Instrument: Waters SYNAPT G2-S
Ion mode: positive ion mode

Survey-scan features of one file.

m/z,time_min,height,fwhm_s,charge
115.958,6.55,1.5e2,11,-
166.953,6.55,1.3e2,12,-
126.965,6.57,3.3e2,9,-
218.926,6.57,2.0e2,11,-
193.080,6.57,1.4e2,8,-
240.884,6.58,1.8e2,11,-
105.027,6.58,1.7e2,10,-
327.203,6.58,1.7e2,14,-
174.180,6.61,3.9e2,12,-
127.972,6.61,2.1e2,14,-
101.944,6.61,1.1e2,5,-
141.977,6.62,3.1e2,26,-
199.177,6.62,1.5e2,9,-
109.962,6.62,1.5e2,11,-
103.949,6.63,3.8e2,6,-
279.863,6.63,2.4e2,6,-
92.959,6.63,2.0e2,58,-
130.059,6.63,1.3e2,8,-
172.971,6.66,3.3e2,4,-
136.925,6.66,2.2e2,29,-
112.949,6.67,4.6e2,16,-
116.969,6.67,3.8e2,7,-
275.145,6.67,3.2e2,18,-
170.972,6.67,2.2e2,11,-
182.186,6.67,1.6e2,14,-
112.963,6.67,1.3e2,17,-
301.075,6.69,4.9e2,15,1
138.983,6.69,2.7e2,24,-
151.915,6.69,2.2e2,15,-
218.924,6.69,1.6e2,9,-
135.985,6.69,1.5e2,11,-
173.043,6.69,1.4e2,9,-
163.036,6.69,1.1e2,15,-
144.075,6.73,1.7e2,11,-
140.956,6.76,2.5e2,11,-
247.890,6.76,1.5e2,10,-
278.099,6.76,1.5e2,14,-
209.111,6.76,1.4e2,9,-
156.036,6.77,4.7e2,9,-
453.217,6.77,4.4e2,5,-
181.104,6.77,2.8e2,29,-
177.121,6.77,2.5e2,16,-
251.123,6.77,2.2e2,14,-
138.956,6.77,1.9e2,12,-
95.966,6.77,1.3e2,16,-
280.870,6.77,9.6e1,10,-
138.966,6.78,3.0e2,27,-
192.141,6.78,2.6e2,9,-
89.933,6.80,3.5e2,5,-
105.947,6.80,1.6e2,23,-
179.059,6.82,2.1e2,28,-
101.957,6.82,1.8e2,11,-
179.102,6.82,1.6e2,20,-
201.881,6.82,1.4e2,10,-
245.891,6.82,1.3e2,12,-
114.962,6.84,3.0e2,7,-
172.128,6.84,2.6e2,15,-
239.084,6.84,2.0e2,17,-
293.110,6.84,1.9e2,8,-
281.101,6.84,1.9e2,11,-
166.953,6.84,1.7e2,14,-
137.035,6.84,1.3e2,12,-
251.016,6.84,1.2e2,7,-
250.951,6.84,1.1e2,14,-
173.075,6.86,3.0e2,7,-
199.144,6.86,2.5e2,23,-
204.118,6.86,1.7e2,13,-
209.925,6.88,3.8e2,14,-
174.144,6.88,2.2e2,24,-
140.062,6.88,1.9e2,24,-
115.957,6.88,1.4e2,11,-
219.053,6.90,4.1e2,8,-
161.007,6.90,3.9e2,17,-
156.074,6.90,1.6e2,24,-
231.116,6.90,1.4e2,13,-
247.887,6.90,1.3e2,12,-
158.090,6.95,3.7e2,12,-
135.987,6.95,2.5e2,11,-
184.881,6.95,1.8e2,13,-
192.934,6.95,1.3e2,10,-
115.973,6.95,1.2e2,7,-
284.236,6.97,5.1e2,13,-
102.006,6.97,4.9e2,23,-
504.349,6.97,2.8e2,5,-
225.107,6.97,1.4e2,15,-
245.133,6.98,4.3e2,9,-
279.864,6.98,2.1e2,14,-
170.975,6.98,1.5e2,8,-
199.090,7.00,4.8e2,16,-
167.913,7.00,2.1e2,10,-
238.121,7.00,1.7e2,7,-
259.147,7.00,1.7e2,5,-
210.108,7.00,1.6e2,12,-
114.964,7.01,3.0e2,4,-
135.073,7.01,2.7e2,13,-
174.141,7.01,1.9e2,5,-
167.910,7.01,1.9e2,11,-
208.941,7.01,1.8e2,11,-
154.975,7.01,1.6e2,5,-
137.958,7.03,4.0e2,36,-
